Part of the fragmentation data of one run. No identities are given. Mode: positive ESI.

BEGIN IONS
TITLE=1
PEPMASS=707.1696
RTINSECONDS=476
84.0826 7
146.0689 8
162.9086 5
191.0045 5
197.0108 7
207.0301 5
207.9989 6
210.0075 6
210.2002 10
223.0674 7
225.0811 6
226.0530 5
227.0409 9
267.0217 7
267.9955 5
268.1203 6
269.0076 6
270.1009 7
285.0080 14
286.0749 6
297.0942 6
299.0618 15
299.0910 7
313.2750 9
352.7594 7
357.0678 10
362.0327 10
371.0999 9
373.0997 13
380.0903 6
428.0347 6
446.1143 5
447.0963 6
505.8670 5
563.4999 25
707.1699 100
END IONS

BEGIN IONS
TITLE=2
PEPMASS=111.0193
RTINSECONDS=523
77.9996 9
78.9983 47
83.0614 6
88.0037 100
89.0031 33
92.0501 5
93.0017 9
93.1051 4
97.0100 51
98.0029 29
98.9945 7
101.0123 9
105.9782 5
106.0139 34
107.0107 7
111.0232 6
END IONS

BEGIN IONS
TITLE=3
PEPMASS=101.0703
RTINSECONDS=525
88.9998 6
98.0021 8
101.0713 100
END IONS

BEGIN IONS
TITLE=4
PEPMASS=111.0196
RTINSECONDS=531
78.9989 18
88.0047 100
93.0009 7
97.0107 39
98.0084 16
106.0169 16
111.0211 11
END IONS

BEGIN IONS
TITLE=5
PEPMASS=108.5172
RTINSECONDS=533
96.0052 100
END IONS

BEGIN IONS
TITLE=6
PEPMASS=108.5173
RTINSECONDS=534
86.0056 100
93.0585 96
END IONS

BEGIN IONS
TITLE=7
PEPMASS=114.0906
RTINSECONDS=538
81.9974 8
114.0899 100
END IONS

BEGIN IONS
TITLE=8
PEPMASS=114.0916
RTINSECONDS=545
102.9454 7
114.0890 100
END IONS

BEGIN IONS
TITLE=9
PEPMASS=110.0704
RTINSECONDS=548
83.9971 8
87.0040 9
88.0050 22
89.0039 10
93.0450 7
97.0079 41
100.0089 10
106.0109 11
110.0721 100
END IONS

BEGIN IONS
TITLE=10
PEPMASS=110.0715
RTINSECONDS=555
78.9985 19
88.0042 37
93.0027 4
97.0077 35
97.0668 7
106.0141 7
110.0695 100
END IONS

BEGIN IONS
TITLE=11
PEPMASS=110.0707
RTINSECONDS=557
77.9988 7
78.9994 7
79.9959 9
82.0649 7
84.9948 7
88.0042 17
93.0038 10
97.0086 35
100.0116 16
106.0152 22
110.0727 100
END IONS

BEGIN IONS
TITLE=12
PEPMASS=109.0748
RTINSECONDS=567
88.0025 16
92.9032 5
97.0163 9
109.0746 100
END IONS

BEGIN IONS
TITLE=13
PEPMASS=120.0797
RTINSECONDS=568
103.0294 7
105.0688 7
120.0797 100
END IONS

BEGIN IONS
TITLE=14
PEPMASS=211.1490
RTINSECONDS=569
86.0937 14
93.0690 11
96.0760 7
114.0931 8
129.0717 7
129.1447 7
140.1397 7
151.0802 10
154.0956 10
154.1607 6
155.0755 6
166.1163 6
169.0784 5
170.2068 12
183.1562 7
211.1504 100
END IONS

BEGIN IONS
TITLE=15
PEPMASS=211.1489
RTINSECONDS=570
86.0985 5
98.0610 18
124.0659 5
135.1216 7
138.1328 5
154.0792 10
155.1580 6
155.9566 7
168.1349 6
193.0999 8
211.1500 100
END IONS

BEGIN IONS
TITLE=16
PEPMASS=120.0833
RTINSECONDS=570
80.9419 7
103.0565 16
105.0784 9
120.0838 100
END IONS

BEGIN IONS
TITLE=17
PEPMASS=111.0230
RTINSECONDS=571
79.0008 50
88.0068 100
89.0033 28
92.9981 22
93.0433 11
97.0127 89
100.0181 24
106.0162 46
109.0774 21
END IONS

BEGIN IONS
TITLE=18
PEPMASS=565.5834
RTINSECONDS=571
93.0720 2
120.0845 2
137.0495 1
179.1145 1
219.0619 2
224.2262 2
241.2033 1
247.1692 2
267.1165 2
267.1416 2
281.3006 21
282.2419 3
282.2867 100
283.2879 17
284.2926 2
284.8210 2
299.3129 54
300.3154 6
309.3335 20
310.3184 81
311.3240 19
312.3288 3
321.3948 2
327.3442 36
328.3476 11
341.1793 2
359.1690 2
450.2628 2
489.4145 2
497.3271 2
504.4952 2
547.5681 3
559.8232 2
563.3317 2
563.3833 2
565.5792 84
END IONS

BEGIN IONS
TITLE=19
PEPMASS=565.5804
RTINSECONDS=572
133.0866 1
256.2992 1
281.3018 19
282.2864 100
283.2901 17
299.3141 27
300.3162 8
309.3336 20
310.3174 91
311.3192 16
312.3326 1
327.3461 39
328.3497 8
377.2894 1
547.5710 4
548.5616 2
565.5823 65
END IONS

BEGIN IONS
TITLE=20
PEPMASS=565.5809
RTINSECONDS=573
95.0873 2
281.3023 27
282.2353 2
282.2868 100
283.2897 25
284.2923 2
299.3133 55
300.3148 7
301.3200 3
309.3338 28
310.3187 94
311.3219 17
312.3245 5
327.3450 50
328.3473 9
547.5712 1
548.5770 1
565.5806 92
END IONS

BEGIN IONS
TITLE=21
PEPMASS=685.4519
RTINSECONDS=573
163.9669 1
167.0025 1
189.9982 1
237.0769 1
237.1120 1
251.0448 1
257.1830 1
264.1565 1
295.1276 1
311.7978 1
314.1112 1
323.1540 1
329.2138 1
335.1873 1
382.1987 1
383.1375 1
385.9654 1
401.1850 1
409.2585 1
413.1057 1
427.2389 1
433.9378 1
505.2235 1
516.2189 1
553.3463 1
571.9510 1
577.2852 1
587.3350 1
609.4393 2
642.5270 1
665.4711 1
683.4055 1
683.4701 2
683.6146 1
683.6525 1
685.4510 100
END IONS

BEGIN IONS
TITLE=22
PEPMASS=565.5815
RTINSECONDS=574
281.3011 32
282.2188 1
282.2874 97
283.2896 16
299.3148 49
300.3153 10
301.3189 1
309.3345 24
310.3183 100
311.3216 13
327.3462 53
328.3489 9
547.5674 2
563.3948 1
565.5817 88
END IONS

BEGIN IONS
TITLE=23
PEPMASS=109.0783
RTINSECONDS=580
78.9994 10
88.0055 27
97.0143 9
109.0775 100
END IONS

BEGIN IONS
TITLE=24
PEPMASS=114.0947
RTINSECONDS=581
80.9980 11
83.0599 9
86.0595 5
114.0939 100
END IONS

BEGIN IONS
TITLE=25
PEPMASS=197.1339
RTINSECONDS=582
84.0442 13
95.0870 8
137.0264 11
138.0901 15
151.1198 8
154.0789 10
154.1028 11
155.0821 7
168.0729 12
169.0604 5
195.1178 10
197.1312 100
END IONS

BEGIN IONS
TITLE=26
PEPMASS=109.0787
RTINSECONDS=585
78.9936 5
88.0050 8
102.9566 4
109.0788 100
END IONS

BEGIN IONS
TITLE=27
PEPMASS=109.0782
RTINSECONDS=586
82.0680 9
97.0129 10
109.0780 100
END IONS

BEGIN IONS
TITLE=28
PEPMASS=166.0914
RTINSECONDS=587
79.0557 3
83.0622 8
91.0586 1
98.0718 2
103.0581 5
107.0498 2
120.0839 100
121.0863 6
123.0934 2
124.0881 15
125.0834 4
126.0849 2
131.0576 5
137.0607 1
148.0898 3
149.0624 6
151.1406 1
END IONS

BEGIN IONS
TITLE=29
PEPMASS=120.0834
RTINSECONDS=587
91.0514 13
95.0615 11
103.0541 19
105.0679 29
120.0839 100
END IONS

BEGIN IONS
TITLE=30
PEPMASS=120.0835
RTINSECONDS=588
93.0713 7
103.0588 24
105.0771 5
120.0831 100
END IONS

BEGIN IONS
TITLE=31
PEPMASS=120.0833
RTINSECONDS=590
93.0712 12
103.0544 10
120.0830 100
END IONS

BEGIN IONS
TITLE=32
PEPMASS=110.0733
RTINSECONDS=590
78.9990 10
83.9999 12
88.0058 37
89.0075 8
93.0074 8
96.0708 9
97.0122 22
100.0176 11
106.0134 7
108.0629 4
110.0719 100
END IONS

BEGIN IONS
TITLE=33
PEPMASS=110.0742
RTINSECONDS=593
83.0628 9
84.0001 7
84.9976 5
88.0067 18
89.0021 8
93.0463 16
97.0178 9
110.0726 100
END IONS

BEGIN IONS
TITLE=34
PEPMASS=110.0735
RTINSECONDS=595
78.9980 5
83.9990 5
88.0033 9
98.9513 3
110.0734 100
END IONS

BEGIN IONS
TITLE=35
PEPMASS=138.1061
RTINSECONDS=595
81.0544 11
95.0625 9
97.0775 18
98.1059 9
107.0526 8
109.0805 10
120.0862 7
138.1070 100
END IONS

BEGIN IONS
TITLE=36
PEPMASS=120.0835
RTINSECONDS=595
98.9527 6
105.0744 36
108.5190 18
120.0840 100
END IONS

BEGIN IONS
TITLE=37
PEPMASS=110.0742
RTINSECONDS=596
82.0667 5
97.0112 5
110.0736 100
END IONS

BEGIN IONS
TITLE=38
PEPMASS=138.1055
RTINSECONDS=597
96.0854 12
97.0442 6
98.0965 17
109.0779 7
110.0830 9
111.0926 6
120.0854 6
122.0835 13
123.0859 7
124.0825 6
138.1035 100
END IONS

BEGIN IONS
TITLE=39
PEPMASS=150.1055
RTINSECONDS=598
80.9490 4
81.0468 6
82.0686 8
95.0608 6
108.0814 10
109.0799 11
110.0593 7
110.0800 8
111.0625 7
111.0962 7
116.9724 6
117.0865 8
123.0952 12
130.0673 9
137.0968 4
148.0772 3
150.1046 100
END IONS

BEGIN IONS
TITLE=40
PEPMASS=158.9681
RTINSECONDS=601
90.9785 100
100.0741 8
157.0968 10
END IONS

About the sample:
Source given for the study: Homo sapiens
MS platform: maXis
Preparation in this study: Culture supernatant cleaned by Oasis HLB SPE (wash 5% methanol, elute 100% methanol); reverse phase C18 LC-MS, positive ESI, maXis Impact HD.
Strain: Bacteroides finegoldii CL09T03C10
Setting: anaerobic
Method: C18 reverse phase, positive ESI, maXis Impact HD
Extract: SPE, 100% methanol elution
Material: culture supernatant
Medium: tryptic soy broth
Data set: HMP cultures full set
Repository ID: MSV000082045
